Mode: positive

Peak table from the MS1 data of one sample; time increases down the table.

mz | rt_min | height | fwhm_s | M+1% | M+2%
100.014 | 14.10 | 1.9e1 | 7 | - | -
144.974 | 14.10 | 1.6e1 | 5 | - | -
153.965 | 14.12 | 1.9e1 | 3 | - | -
477.442 | 14.12 | 1.0e1 | 6 | - | -
187.979 | 14.13 | 1.5e1 | 3 | - | -
101.075 | 14.14 | 3.9e1 | 4 | - | -
590.555 | 14.14 | 1.9e1 | 4 | - | -
101.078 | 14.15 | 3.3e1 | 6 | - | -
443.305 | 14.15 | 2.2e1 | 5 | - | -
113.018 | 14.15 | 4.6e1 | 5 | - | -
498.543 | 14.15 | 1.0e1 | 7 | - | -
482.481 | 14.16 | 1.7e1 | 5 | - | -
139.992 | 14.17 | 6.5e1 | 8 | - | -
493.454 | 14.17 | 1.1e1 | 5 | - | -
100.008 | 14.18 | 1.1e1 | 5 | - | -
125.973 | 14.19 | 1.1e1 | 4 | - | -
614.534 | 14.20 | 1.3e1 | 6 | - | -
664.685 | 14.20 | 1.2e1 | 4 | - | -
111.523 | 14.21 | 9.5e1 | 24 | - | -
143.967 | 14.22 | 7.2e1 | 8 | - | -
113.012 | 14.22 | 4.3e1 | 4 | - | -
712.458 | 14.22 | 1.3e1 | 5 | - | -
110.022 | 14.23 | 4.6e1 | 9 | - | -
100.509 | 14.24 | 6.3e1 | 4 | - | -
196.002 | 14.24 | 2.3e1 | 5 | - | -
101.509 | 14.24 | 1.2e1 | 3 | - | -
384.209 | 14.25 | 2.6e1 | 5 | - | -
454.449 | 14.26 | 2.4e1 | 6 | - | -
476.387 | 14.26 | 9.1e0 | 3 | - | -
600.519 | 14.26 | 8.1e0 | 3 | - | -
110.019 | 14.26 | 5.9e1 | 19 | - | -
241.883 | 14.26 | 3.2e1 | 4 | - | -
256.909 | 14.26 | 1.3e1 | 4 | - | -
506.479 | 14.27 | 2.5e1 | 3 | - | -
525.501 | 14.28 | 1.1e1 | 3 | - | -
578.547 | 14.29 | 2.6e1 | 8 | - | -
142.993 | 14.29 | 1.9e1 | 7 | - | -
187.979 | 14.29 | 1.7e1 | 3 | - | -
733.493 | 14.30 | 5.5e1 | 4 | - | -
638.655 | 14.30 | 1.4e1 | 4 | - | -
604.571 | 14.31 | 2.7e1 | 6 | - | -
100.511 | 14.32 | 6.7e1 | 26 | - | -
482.496 | 14.32 | 2.6e1 | 3 | - | -
101.076 | 14.32 | 4.9e1 | 8 | - | -
112.522 | 14.32 | 4.7e1 | 15 | - | -
114.015 | 14.34 | 1.4e1 | 7 | - | -
571.494 | 14.34 | 1.0e1 | 6 | - | -
139.038 | 14.34 | 8.4e0 | 4 | - | -
504.472 | 14.35 | 2.6e1 | 4 | - | -
241.881 | 14.36 | 2.3e1 | 4 | - | -
137.970 | 14.38 | 1.1e1 | 4 | - | -
714.678 | 14.38 | 8.1e0 | 4 | - | -
464.435 | 14.39 | 3.0e1 | 5 | - | -
468.455 | 14.39 | 2.7e1 | 4 | - | -
588.604 | 14.39 | 1.5e1 | 3 | - | -
494.478 | 14.40 | 3.9e1 | 10 | - | -
284.917 | 14.41 | 3.9e1 | 5 | - | -
554.559 | 14.41 | 3.1e1 | 8 | - | -
444.347 | 14.41 | 1.8e1 | 5 | - | -
623.568 | 14.42 | 1.4e1 | 5 | - | -
186.984 | 14.43 | 9.2e1 | 23 | - | -
146.975 | 14.43 | 1.6e1 | 7 | - | -
578.561 | 14.43 | 3.7e1 | 6 | - | -
154.973 | 14.43 | 3.6e1 | 6 | - | -
506.492 | 14.45 | 4.5e1 | 4 | - | -
605.590 | 14.45 | 2.0e1 | 4 | - | -
544.458 | 14.46 | 1.7e1 | 4 | - | -
101.507 | 14.46 | 9.1e0 | 5 | - | -
660.613 | 14.48 | 2.0e1 | 3 | - | -
492.451 | 14.48 | 4.2e1 | 12 | - | -
564.549 | 14.48 | 3.5e1 | 2 | - | -
486.513 | 14.48 | 1.3e1 | 2 | - | -
139.992 | 14.51 | 6.3e1 | 14 | - | -
508.473 | 14.51 | 3.5e1 | 4 | - | -
140.996 | 14.52 | 5.5e1 | 7 | - | -
113.017 | 14.52 | 4.8e1 | 15 | - | -
100.015 | 14.52 | 1.9e1 | 3 | - | -
611.609 | 14.52 | 1.7e1 | 6 | - | -
113.524 | 14.52 | 7.4e0 | 4 | - | -
114.014 | 14.53 | 1.1e1 | 4 | - | -
614.543 | 14.54 | 1.8e1 | 6 | - | -
442.433 | 14.54 | 1.6e1 | 5 | - | -
928.245 | 14.54 | 1.0e1 | 5 | - | -
112.124 | 14.54 | 8.1e0 | 4 | - | -
101.504 | 14.54 | 7.5e0 | 5 | - | -
639.664 | 14.55 | 1.5e1 | 4 | - | -
367.185 | 14.55 | 1.1e1 | 4 | - | -
510.498 | 14.57 | 3.6e1 | 4 | - | -
549.530 | 14.57 | 1.5e1 | 4 | - | -
665.654 | 14.57 | 1.1e1 | 5 | - | -
291.903 | 14.57 | 9.1e0 | 6 | - | -
141.957 | 14.58 | 3.4e1 | 8 | - | -
516.464 | 14.58 | 2.1e1 | 4 | - | -
552.576 | 14.59 | 3.7e1 | 5 | - | -
158.960 | 14.59 | 2.4e1 | 11 | - | -
592.582 | 14.59 | 5.1e1 | 7 | - | -
468.450 | 14.60 | 4.6e1 | 7 | - | -
538.531 | 14.61 | 4.5e1 | 5 | - | -
140.007 | 14.61 | 2.3e1 | 5 | - | -
666.670 | 14.61 | 1.9e1 | 3 | - | -
